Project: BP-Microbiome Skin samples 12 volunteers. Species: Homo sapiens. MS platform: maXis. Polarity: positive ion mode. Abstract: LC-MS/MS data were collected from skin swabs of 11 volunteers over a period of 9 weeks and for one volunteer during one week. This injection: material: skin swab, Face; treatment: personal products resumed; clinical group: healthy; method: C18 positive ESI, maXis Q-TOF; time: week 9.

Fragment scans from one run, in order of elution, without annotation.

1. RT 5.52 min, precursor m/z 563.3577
BEGIN PEAKS
95.0618:471
102.0591:366
158.9598:366
213.1638:366
251.1261:401
277.1968:485
287.2034:542
291.1993:408
327.1558:415
343.2600:408
385.2463:380
391.2747:380
442.2975:450
477.8002:492
494.1546:450
506.1447:415
507.0754:408
563.3514:999
END PEAKS

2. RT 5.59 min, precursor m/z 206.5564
BEGIN PEAKS
105.0347:732
107.0450:47
151.1043:409
179.0058:409
195.0482:999
197.0144:802
197.0446:425
204.0536:582
END PEAKS

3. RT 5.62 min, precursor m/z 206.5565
BEGIN PEAKS
89.9422:459
105.0347:714
117.0527:571
197.0155:999
204.0514:173
END PEAKS

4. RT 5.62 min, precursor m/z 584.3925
BEGIN PEAKS
168.1084:200
190.9533:193
208.9563:180
219.2115:158
268.1199:171
272.2173:197
284.1902:999
285.1935:251
286.1805:174
301.2102:158
311.1233:210
353.1013:158
375.2113:164
551.3109:164
555.0935:219
568.3136:168
581.3895:168
582.4087:232
END PEAKS

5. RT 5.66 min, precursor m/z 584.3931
BEGIN PEAKS
99.0550:368
172.9417:275
183.0993:286
200.1061:333
213.1057:315
249.1265:286
252.3025:327
276.2099:304
284.1848:999
284.2296:456
286.1902:304
305.1592:280
337.1003:321
337.2062:321
363.1715:298
377.0883:362
549.3561:286
569.3179:321
END PEAKS

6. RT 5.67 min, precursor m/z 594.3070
BEGIN PEAKS
147.1086:320
153.1219:249
157.9638:301
251.2111:258
275.1076:249
277.0498:282
300.2893:306
311.1255:999
312.1862:287
321.2713:287
327.2098:258
329.2410:282
337.0977:789
337.2792:287
339.2426:258
394.7309:272
481.2916:253
561.3630:244
END PEAKS

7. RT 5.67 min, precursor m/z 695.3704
BEGIN PEAKS
75.0864:614
99.0451:648
166.1319:456
275.2046:517
294.1001:579
311.2000:430
319.2009:430
375.2146:438
379.2397:999
381.2457:456
382.2672:526
577.3861:473
657.4212:710
659.1628:464
660.4292:526
677.3594:579
693.3571:508
693.4111:456
END PEAKS

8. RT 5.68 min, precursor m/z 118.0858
BEGIN PEAKS
88.9044:118
99.0075:180
118.0846:999
END PEAKS

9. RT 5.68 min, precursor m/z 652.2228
BEGIN PEAKS
207.1038:178
223.1381:187
243.0735:197
245.1389:250
246.8194:200
267.9471:197
293.1770:209
309.1939:219
323.8920:184
333.2644:240
337.1019:999
338.1140:231
341.2117:181
363.2209:187
375.2185:219
381.2303:187
560.3415:222
573.3427:200
END PEAKS

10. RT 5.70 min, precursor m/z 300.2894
BEGIN PEAKS
89.0564:796
95.0871:854
159.0927:782
218.2205:434
219.1230:999
229.1882:651
240.9274:593
245.2324:492
257.2462:695
264.2633:680
266.1474:883
282.0889:912
282.2765:550
283.1672:622
283.2353:782
283.2854:724
285.2126:420
285.3268:246
END PEAKS

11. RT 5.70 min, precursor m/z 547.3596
BEGIN PEAKS
105.0653:440
125.0923:433
177.1235:425
184.0745:362
187.1158:464
209.0797:401
297.1868:472
327.1992:370
424.8718:370
447.2407:401
469.3216:401
486.2896:401
487.3247:464
490.3178:472
527.2419:511
545.3053:456
545.3364:999
547.3561:967
END PEAKS

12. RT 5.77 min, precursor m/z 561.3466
BEGIN PEAKS
101.0596:814
139.0674:985
165.0910:828
167.0996:885
196.0859:771
209.0713:871
213.1148:785
291.1896:871
299.1988:771
311.1620:942
346.1876:999
348.2026:742
348.2397:928
357.1473:814
502.3290:857
552.3572:771
558.4207:771
559.4205:828
END PEAKS

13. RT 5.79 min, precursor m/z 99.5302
BEGIN PEAKS
88.0205:962
97.0259:999
END PEAKS

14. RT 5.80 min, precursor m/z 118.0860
BEGIN PEAKS
100.0390:51
118.0864:999
END PEAKS

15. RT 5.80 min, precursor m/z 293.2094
BEGIN PEAKS
88.9571:578
93.0680:605
110.1024:376
129.0521:449
151.1142:623
153.1247:440
158.9626:284
160.0547:422
164.1091:293
223.1644:412
237.9869:623
245.0771:559
247.2073:532
249.2148:119
277.2112:880
293.2086:999
END PEAKS

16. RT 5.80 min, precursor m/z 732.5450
BEGIN PEAKS
117.0872:685
135.1153:764
175.1266:999
199.1431:673
221.1111:595
227.1316:618
233.1691:629
251.9557:730
276.8915:651
330.0321:819
373.1042:651
375.2153:775
407.3150:618
481.1486:685
486.0667:584
634.8132:685
687.4299:618
730.4468:651
END PEAKS

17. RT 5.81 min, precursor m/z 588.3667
BEGIN PEAKS
107.0842:484
221.1259:396
227.1286:476
252.1514:460
255.0322:547
259.1536:460
267.0274:380
314.2838:436
320.2038:396
322.2632:389
324.2827:404
379.2152:420
416.1852:404
491.1860:389
529.1386:436
537.3787:428
553.3201:420
588.3719:999
END PEAKS

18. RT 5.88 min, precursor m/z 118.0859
BEGIN PEAKS
118.0291:134
118.0860:999
END PEAKS

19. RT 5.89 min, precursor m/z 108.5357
BEGIN PEAKS
86.9992:371
89.9667:157
96.0141:377
98.5126:999
END PEAKS

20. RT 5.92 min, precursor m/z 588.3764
BEGIN PEAKS
99.0808:583
107.0862:592
123.0779:703
135.1175:527
143.1121:546
175.1107:657
229.1943:555
245.1360:999
275.1687:657
293.1591:601
293.2726:527
315.2040:500
524.1701:518
531.8121:527
570.3340:555
573.3146:546
575.3394:490
588.3743:823
END PEAKS

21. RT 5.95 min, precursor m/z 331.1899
BEGIN PEAKS
97.0962:410
105.0327:470
109.0597:344
149.0593:999
170.0495:298
175.0132:357
207.0752:370
221.1907:318
245.1795:238
268.2564:337
271.2307:278
295.2332:404
297.2383:390
312.1970:311
313.1733:238
313.2586:271
327.2028:397
331.1925:582
END PEAKS

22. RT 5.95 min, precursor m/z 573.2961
BEGIN PEAKS
109.0306:509
109.0659:592
143.1073:703
159.1003:546
163.1121:518
180.0830:537
227.1312:620
291.2029:537
294.2146:546
304.7393:601
313.2713:999
314.2833:879
327.1668:472
338.8291:472
352.1789:703
389.1662:509
427.9958:574
521.3609:546
END PEAKS

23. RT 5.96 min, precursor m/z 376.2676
BEGIN PEAKS
95.0523:223
97.1002:447
113.0949:266
125.0922:249
143.1026:282
150.0870:219
153.0950:236
172.1507:236
173.1433:278
179.1161:245
209.1344:291
212.0046:245
217.1395:999
217.1882:287
218.1485:236
285.2127:245
359.2370:337
361.3218:249
END PEAKS

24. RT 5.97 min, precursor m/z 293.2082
BEGIN PEAKS
90.9783:387
95.0852:364
123.1126:418
125.0902:403
132.0708:519
133.1031:457
158.9600:240
160.0596:527
183.1721:496
195.9605:46
269.0515:426
273.1429:240
275.1987:287
291.1657:418
291.1982:565
293.2090:999
END PEAKS

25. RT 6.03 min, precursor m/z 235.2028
BEGIN PEAKS
113.0950:383
135.1153:322
186.0896:534
188.1290:294
189.0654:370
191.8418:41
209.1835:356
211.1259:561
212.7987:274
217.1122:424
217.1925:684
218.1856:226
235.2044:999
END PEAKS

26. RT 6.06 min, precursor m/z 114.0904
BEGIN PEAKS
83.0474:309
114.0912:999
END PEAKS

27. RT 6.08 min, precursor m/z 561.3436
BEGIN PEAKS
139.1142:374
161.0925:439
191.1044:381
205.1290:582
277.1758:381
354.2003:467
355.2224:395
362.2104:424
378.1705:467
399.3182:410
441.3150:568
442.2312:424
491.2738:431
527.3427:460
533.3169:381
544.3779:388
559.3214:762
561.3408:999
END PEAKS

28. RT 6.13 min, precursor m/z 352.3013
BEGIN PEAKS
99.1124:449
133.0854:999
155.1259:612
170.1221:380
177.1169:441
195.1196:767
196.1261:287
216.9156:349
217.2055:318
229.2213:457
263.0785:349
283.8778:488
287.1899:302
313.2409:410
332.1729:380
335.1614:318
335.2776:983
336.2839:449
END PEAKS

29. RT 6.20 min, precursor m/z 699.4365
BEGIN PEAKS
140.0678:448
163.2112:388
178.1197:369
219.1672:321
226.9636:309
282.8240:351
305.2047:339
337.2029:315
345.1561:315
363.1037:345
365.1407:321
399.2575:345
400.1780:515
400.2070:327
401.2590:345
511.3465:642
687.7212:345
699.4441:999
END PEAKS

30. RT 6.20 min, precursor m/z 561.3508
BEGIN PEAKS
123.0420:651
137.1353:605
197.9581:495
227.0864:532
265.0072:641
321.2039:586
331.2174:495
351.2209:513
359.2200:541
419.2402:568
419.2971:513
419.7980:513
445.2336:513
453.3406:504
465.0079:651
525.3404:568
549.5897:513
561.3469:999
END PEAKS

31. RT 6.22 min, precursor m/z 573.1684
BEGIN PEAKS
137.0957:119
177.1447:101
183.0941:129
206.1209:97
223.1463:103
233.1537:97
301.1859:101
319.0519:109
347.2088:105
365.1331:105
377.1849:107
385.2427:107
411.1510:111
455.1030:133
502.8053:165
553.3990:141
571.3312:117
573.1703:999
END PEAKS

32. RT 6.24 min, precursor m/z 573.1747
BEGIN PEAKS
85.0668:231
149.0611:272
183.0943:244
209.1489:202
225.1496:227
232.1412:223
245.1829:235
287.0220:206
302.2013:219
319.1908:202
331.2683:235
383.1935:210
399.1635:227
431.2432:244
451.1384:248
540.0086:206
571.3444:210
573.1710:999
END PEAKS

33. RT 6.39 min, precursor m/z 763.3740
BEGIN PEAKS
133.0847:601
183.1452:526
211.1314:376
271.1686:503
341.1569:383
385.3131:421
388.2178:376
405.1430:383
405.1950:488
418.2151:398
421.2330:999
421.9677:548
423.1854:390
483.2172:413
486.9256:443
499.2057:398
558.3484:398
600.1141:436
END PEAKS

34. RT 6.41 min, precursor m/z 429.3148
BEGIN PEAKS
85.0980:999
162.1515:703
167.1407:872
184.0720:520
193.1518:802
226.9496:802
309.6840:886
313.1921:605
333.1488:520
343.2165:746
348.1396:746
371.1791:577
372.1602:605
375.1729:900
392.1134:549
392.3181:577
392.3457:942
411.2845:661
END PEAKS

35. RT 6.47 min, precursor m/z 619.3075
BEGIN PEAKS
185.1280:34
237.0707:47
280.1725:29
287.1342:29
291.1555:32
297.3241:42
319.2218:29
329.1404:29
349.2567:32
367.2864:33
499.3586:77
500.3616:30
512.7366:30
539.3426:59
539.3883:30
583.3829:33
617.2997:32
619.3077:999
END PEAKS

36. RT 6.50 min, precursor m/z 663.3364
BEGIN PEAKS
129.0859:68
183.1319:50
197.1311:45
223.1228:47
239.0842:46
283.1104:52
309.1594:54
325.2319:52
337.2261:46
338.2462:61
359.2391:45
367.2751:88
517.3430:47
543.3829:128
544.3903:97
623.8169:46
660.4916:63
663.3380:999
END PEAKS

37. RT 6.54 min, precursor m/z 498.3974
BEGIN PEAKS
97.1042:372
133.0826:408
155.0693:401
171.1040:554
175.1161:489
176.1278:481
201.1513:379
209.1174:445
227.1257:554
328.2074:372
332.0070:576
368.6749:452
371.1525:387
430.7523:569
437.3000:438
481.3701:999
485.4054:379
498.3921:940
END PEAKS

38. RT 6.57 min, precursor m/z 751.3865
BEGIN PEAKS
105.0368:235
177.1115:196
203.1436:189
233.1872:215
241.1992:206
311.2565:242
312.2182:222
362.2331:189
378.9673:229
389.3390:209
413.1812:229
425.2819:206
434.2204:199
437.0875:215
440.3186:193
487.1012:189
631.4499:290
751.3886:999
END PEAKS

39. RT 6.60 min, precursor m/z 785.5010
BEGIN PEAKS
195.1123:462
245.1263:462
277.1753:487
283.1680:396
295.1953:570
301.2889:429
326.3004:396
353.1753:429
380.2408:462
471.3516:429
501.2902:462
529.3385:429
577.3619:462
688.5186:999
688.5883:537
692.5089:413
693.4874:553
729.4083:405
END PEAKS

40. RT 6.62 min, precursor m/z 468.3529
BEGIN PEAKS
87.0399:541
121.0609:616
124.0805:566
125.0945:533
173.1549:441
183.1074:416
184.1122:400
221.1315:516
259.1660:500
268.7123:624
328.9130:400
389.9704:483
421.1797:999
422.0082:475
449.2355:591
452.1095:450
453.1541:408
461.8366:508
END PEAKS

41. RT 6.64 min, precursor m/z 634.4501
BEGIN PEAKS
113.1372:593
133.0894:645
140.0631:625
191.1099:666
209.1057:593
221.0785:562
236.9544:625
252.1545:635
320.2322:593
321.2076:677
322.1061:593
323.2517:625
335.2529:999
337.2364:604
348.2025:864
350.1825:656
416.9195:791
429.1362:552
END PEAKS

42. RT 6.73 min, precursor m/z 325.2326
BEGIN PEAKS
121.1047:189
141.0977:202
147.1183:132
153.0236:208
153.0950:152
183.0994:149
187.1131:162
197.0640:136
283.3122:116
292.2453:232
303.1209:218
306.2404:126
307.2079:139
307.2849:165
308.2649:195
323.2021:195
323.2378:205
325.2312:999
END PEAKS

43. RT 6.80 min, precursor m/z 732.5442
BEGIN PEAKS
113.1351:195
117.0916:205
133.0868:615
161.1127:189
163.1072:208
165.0833:222
177.1184:380
205.1575:179
213.2251:222
215.1423:235
293.2149:182
309.1943:202
379.1746:192
385.1807:334
452.2157:199
593.0885:202
715.5117:235
732.5360:999
END PEAKS

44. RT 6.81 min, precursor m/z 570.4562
BEGIN PEAKS
121.1026:904
133.0826:891
135.1229:959
161.1304:770
177.1072:851
178.1198:810
277.2455:742
315.2888:823
316.9996:945
345.2375:810
380.1835:756
425.1017:797
433.2228:783
487.3706:770
507.1971:729
509.1734:810
553.4371:999
570.4586:972
END PEAKS

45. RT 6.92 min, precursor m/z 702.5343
BEGIN PEAKS
96.0784:131
133.0838:206
164.0760:133
177.1121:204
203.1579:117
239.0891:139
254.9210:131
291.1455:121
326.2904:111
365.1282:111
371.1446:137
377.2202:121
402.1518:111
428.1978:113
503.3007:224
575.4923:127
685.5106:131
702.5276:999
END PEAKS

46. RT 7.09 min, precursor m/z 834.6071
BEGIN PEAKS
89.0585:449
133.0867:999
177.1169:558
183.2112:405
189.0190:405
206.1384:427
226.9549:405
247.0980:405
259.1793:376
323.2347:470
328.9677:391
371.1486:442
405.2312:376
411.0871:427
480.2030:384
484.2366:405
595.4975:442
834.6060:833
END PEAKS

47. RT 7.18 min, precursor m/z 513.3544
BEGIN PEAKS
95.0872:653
133.0918:811
137.1075:692
143.1004:663
186.1248:732
229.1163:475
239.1445:514
243.1391:831
262.1931:682
285.0217:613
289.1816:564
303.1837:475
339.1884:524
398.2704:999
415.2936:534
435.3677:821
435.4229:643
453.3326:663
END PEAKS

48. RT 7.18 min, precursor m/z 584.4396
BEGIN PEAKS
115.1115:224
117.0485:245
137.0587:267
140.0656:220
145.0881:211
173.1489:220
187.0345:228
187.0943:241
291.2372:202
343.2073:220
353.1949:250
399.2074:202
401.3511:323
457.3458:215
494.1734:297
506.2800:198
531.3543:237
584.4340:999
END PEAKS

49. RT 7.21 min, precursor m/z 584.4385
BEGIN PEAKS
103.0356:272
104.0429:510
142.0866:328
173.1555:479
220.9839:278
231.1870:318
243.2381:257
251.0445:262
255.2416:419
267.1052:257
334.9108:257
377.2819:267
501.3716:459
502.3807:434
565.3555:293
581.0709:257
581.3655:293
584.4411:999
END PEAKS

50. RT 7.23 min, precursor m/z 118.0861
BEGIN PEAKS
84.2364:301
114.9202:36
118.0845:999
END PEAKS

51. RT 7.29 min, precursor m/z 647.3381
BEGIN PEAKS
153.1318:97
165.1240:93
209.1515:101
221.1403:112
243.1176:114
273.1723:103
291.2028:101
294.9497:93
303.8099:120
347.2420:97
527.3950:179
528.4111:216
529.4122:110
541.2650:104
543.3687:123
567.3182:97
645.6921:101
647.3394:999
END PEAKS

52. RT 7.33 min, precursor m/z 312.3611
BEGIN PEAKS
102.0611:41
109.1012:72
123.1279:92
135.0412:56
135.1128:50
143.1168:66
146.9135:47
165.1598:48
205.7728:48
212.8187:66
236.8777:42
237.1164:49
242.8474:55
249.0419:69
293.2827:46
293.9401:41
307.9892:58
312.3582:999
END PEAKS

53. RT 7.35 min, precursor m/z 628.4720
BEGIN PEAKS
161.0899:583
173.1301:465
177.1367:381
191.1263:513
262.7853:416
265.1851:381
278.9060:354
283.2620:506
299.0609:354
305.1559:381
309.1730:368
332.1223:375
513.3622:354
542.9083:430
545.4001:999
547.4152:430
597.9926:389
623.3049:354
END PEAKS

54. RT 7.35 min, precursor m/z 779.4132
BEGIN PEAKS
97.0296:240
182.1323:217
255.0541:283
295.1479:205
329.3170:283
373.8568:201
392.7903:217
414.2768:221
426.3482:201
439.1678:201
498.2555:205
636.3459:217
659.4641:225
661.4416:213
678.4557:283
683.1877:205
749.0177:225
779.4216:999
END PEAKS

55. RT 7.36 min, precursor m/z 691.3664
BEGIN PEAKS
133.0872:204
147.0727:219
179.1056:197
265.0981:215
281.0985:179
357.2037:182
367.2867:226
423.9099:193
467.2702:190
562.2640:208
571.4162:303
572.4235:179
671.4342:237
675.0861:215
675.3134:179
688.5521:241
689.4745:244
691.3624:999
END PEAKS

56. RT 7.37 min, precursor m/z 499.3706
BEGIN PEAKS
117.0872:396
120.9365:367
141.0790:360
177.1078:367
209.1518:355
210.1146:414
221.1340:999
265.1808:485
276.1576:473
353.2173:402
393.2519:367
482.3965:372
490.8468:585
491.3477:479
491.3931:402
491.8735:396
493.3532:384
497.3533:703
END PEAKS

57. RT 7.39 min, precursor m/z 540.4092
BEGIN PEAKS
102.0633:435
117.0893:557
127.0724:465
133.0867:900
137.1052:496
149.0878:465
159.1205:488
233.1752:488
259.1056:435
291.2088:496
312.2577:480
327.2092:442
437.2167:526
523.3978:503
523.4070:595
523.4254:488
538.3931:458
540.4097:999
END PEAKS

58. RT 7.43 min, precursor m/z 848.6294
BEGIN PEAKS
89.0619:310
125.1323:203
127.1506:232
133.0853:601
135.1035:203
177.1119:571
179.1159:236
229.1188:206
255.2222:214
299.1929:343
312.2670:251
353.2561:210
353.2661:273
541.0291:232
566.3715:214
589.4815:214
653.4539:232
848.6282:999
END PEAKS

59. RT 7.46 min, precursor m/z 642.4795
BEGIN PEAKS
105.0654:452
167.0841:452
172.1350:488
175.1238:466
203.0785:466
223.1346:555
233.0931:429
293.1705:415
299.1849:999
314.1602:452
329.1693:437
346.2391:452
353.2636:733
353.2904:466
354.2632:444
377.2741:481
639.4542:496
640.5305:422
END PEAKS

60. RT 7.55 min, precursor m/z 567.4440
BEGIN PEAKS
89.0592:417
139.1494:410
141.1734:381
177.1094:999
177.1422:439
199.1150:439
226.2156:417
233.1751:633
251.0981:402
262.2058:439
283.1753:388
325.2183:467
371.2219:474
374.2415:474
522.0879:417
523.4241:798
564.4012:417
565.3711:726
END PEAKS

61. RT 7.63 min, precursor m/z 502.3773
BEGIN PEAKS
107.0861:167
133.0847:108
149.0600:389
149.0925:157
150.0626:106
174.0128:120
177.1130:110
193.1903:124
201.0946:110
285.1825:134
286.2679:154
318.1756:106
335.6714:118
405.3648:136
422.3928:140
466.9561:126
499.3797:144
502.3788:999
END PEAKS

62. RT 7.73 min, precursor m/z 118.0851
BEGIN PEAKS
80.0389:20
118.0853:999
END PEAKS

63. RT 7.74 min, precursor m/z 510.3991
BEGIN PEAKS
99.0413:782
119.0897:912
133.0871:782
159.1280:912
258.2263:999
267.2580:796
279.1587:753
283.1758:767
289.1342:869
311.2637:883
320.1860:767
391.9638:782
399.2747:811
423.9426:767
469.3652:840
483.5061:912
493.0955:796
493.4106:898
END PEAKS

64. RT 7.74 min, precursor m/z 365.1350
BEGIN PEAKS
116.0762:471
140.9751:479
151.1117:520
161.0951:446
217.0272:305
235.1068:595
297.2523:405
300.7309:380
323.9927:322
325.2069:479
325.8812:429
326.1755:396
328.8377:355
336.8856:322
343.1719:413
343.1847:347
347.3175:545
365.1346:999
END PEAKS

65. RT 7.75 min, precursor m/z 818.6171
BEGIN PEAKS
89.0659:257
135.0830:155
177.1099:315
211.2501:112
212.2452:112
263.1661:125
265.1661:183
309.2050:117
324.0036:125
343.3198:121
382.9680:136
472.2987:132
568.2714:114
568.5226:207
603.3236:114
612.3711:123
801.5959:205
818.6166:999
END PEAKS

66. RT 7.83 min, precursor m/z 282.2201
BEGIN PEAKS
82.9405:101
149.1290:54
154.8860:13
168.1522:150
181.1251:13
185.0468:43
206.2438:13
210.1216:92
247.2415:90
250.1445:52
265.2468:101
282.2205:999
END PEAKS

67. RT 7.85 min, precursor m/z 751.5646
BEGIN PEAKS
101.0965:539
115.1113:999
117.0892:495
123.0839:539
159.1404:645
217.9241:504
259.1309:539
289.1846:530
336.2252:513
351.2433:575
365.7867:583
414.8192:654
419.2116:530
655.5345:539
743.0560:911
743.5492:619
749.4166:725
749.4965:601
END PEAKS

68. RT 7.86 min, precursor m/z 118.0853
BEGIN PEAKS
116.9688:246
118.0845:999
118.1046:266
END PEAKS

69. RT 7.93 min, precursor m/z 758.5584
BEGIN PEAKS
115.1135:835
133.0847:397
173.1517:753
174.1517:363
190.1490:397
305.2045:335
436.2854:329
447.7115:370
467.7337:376
487.2588:335
544.4053:370
579.8059:349
582.4608:445
617.4276:356
661.4107:335
756.5308:698
757.0427:602
758.5590:999
END PEAKS

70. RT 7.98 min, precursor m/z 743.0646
BEGIN PEAKS
115.1109:398
116.1126:566
117.0936:398
173.1574:999
207.0983:426
231.2020:559
269.7149:510
272.2057:608
298.7466:419
309.2804:391
377.2279:356
457.5323:363
467.2786:377
468.3449:363
612.4985:377
661.4370:356
675.4836:370
740.5620:405
END PEAKS

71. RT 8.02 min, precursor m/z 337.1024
BEGIN PEAKS
107.0656:113
169.1539:421
185.1496:270
198.0868:338
236.8779:308
247.2415:323
255.0860:481
260.8683:360
300.7480:45
302.2530:225
321.2004:278
337.1041:999
END PEAKS

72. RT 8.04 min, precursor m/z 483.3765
BEGIN PEAKS
117.0914:333
141.0766:311
161.0950:232
174.1623:294
218.9378:285
278.1696:228
283.1719:202
299.0645:232
327.2246:210
416.9843:197
433.0447:232
449.3033:215
466.1705:263
480.4029:346
481.3429:631
481.3708:416
481.4099:206
483.3782:999
END PEAKS

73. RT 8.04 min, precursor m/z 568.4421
BEGIN PEAKS
89.0583:355
101.0624:392
115.9626:374
121.1004:447
133.0917:392
149.1193:368
166.0937:349
175.1265:398
180.1739:380
184.8936:392
205.1013:368
265.1723:472
265.2759:472
327.2182:349
353.2170:386
427.1493:386
565.4595:362
568.4388:999
END PEAKS

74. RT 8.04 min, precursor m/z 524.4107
BEGIN PEAKS
133.0911:613
140.0725:772
168.0955:658
173.0753:625
177.1024:670
205.1091:999
207.1440:647
283.2087:715
295.1412:625
311.1653:806
376.6605:602
381.0095:522
382.3200:772
402.2593:727
434.8627:579
436.1612:852
479.3801:681
482.4180:670
END PEAKS
